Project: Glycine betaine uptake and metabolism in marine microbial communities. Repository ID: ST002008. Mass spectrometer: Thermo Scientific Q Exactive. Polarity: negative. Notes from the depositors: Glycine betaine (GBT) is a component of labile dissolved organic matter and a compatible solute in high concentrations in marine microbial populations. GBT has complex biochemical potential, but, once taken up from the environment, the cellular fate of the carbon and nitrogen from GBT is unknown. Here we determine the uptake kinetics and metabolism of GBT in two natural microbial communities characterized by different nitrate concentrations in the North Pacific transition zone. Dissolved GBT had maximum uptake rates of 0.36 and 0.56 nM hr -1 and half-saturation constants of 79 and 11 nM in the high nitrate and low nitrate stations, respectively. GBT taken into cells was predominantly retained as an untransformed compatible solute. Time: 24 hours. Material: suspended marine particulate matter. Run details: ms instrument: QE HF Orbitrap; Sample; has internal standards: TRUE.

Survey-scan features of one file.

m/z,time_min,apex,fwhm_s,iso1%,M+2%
60.870,7.54,6.5e5,7,-,-
60.983,7.55,1.1e6,11,-,-
80.916,7.63,9.7e5,3,-,-
61.001,7.66,1.1e6,6,-,-
60.983,7.69,1.3e6,13,-,-
107.035,7.78,1.1e6,7,-,-
305.680,7.78,8.9e5,17,-,-
249.977,7.78,8.5e5,51,-,-
109.040,7.78,7.3e5,12,-,-
178.843,7.86,1.9e6,31,-,-
180.841,7.86,1.7e6,34,-,-
303.681,7.86,1.6e6,47,-,-
160.842,7.90,6.6e5,19,-,-
80.916,7.92,3.7e7,25,-,-
140.918,7.92,4.6e6,29,-,-
142.916,7.92,4.6e6,29,-,-
182.824,7.92,3.9e6,36,-,-
180.826,7.92,2.1e6,33,-,-
184.822,7.92,2.0e6,30,-,-
60.870,7.92,6.8e5,6,-,-
78.918,7.96,3.1e7,26,-,-
61.001,8.01,1.1e6,4,-,-
61.000,8.04,1.3e6,22,-,-
60.996,8.07,6.3e6,22,-,-
132.056,8.07,6.5e5,9,-,-
60.983,8.11,1.3e6,9,-,-
61.115,8.17,7.8e5,6,-,-
60.870,8.17,7.6e5,6,-,-
106.040,8.25,4.1e6,10,-,-
145.051,8.25,6.6e5,4,-,-
60.988,8.28,7.1e6,94,-,-
61.000,8.30,1.4e6,25,-,-
60.983,8.35,1.5e6,23,-,-
60.996,8.39,7.1e6,58,-,-
60.992,8.44,6.6e8,339,-,-
248.973,8.51,5.3e7,4,-,-
61.987,8.51,6.1e6,4,-,-
60.008,8.54,2.2e6,244,8,-
60.983,8.54,1.3e6,15,-,-
60.983,8.60,1.3e6,10,-,-
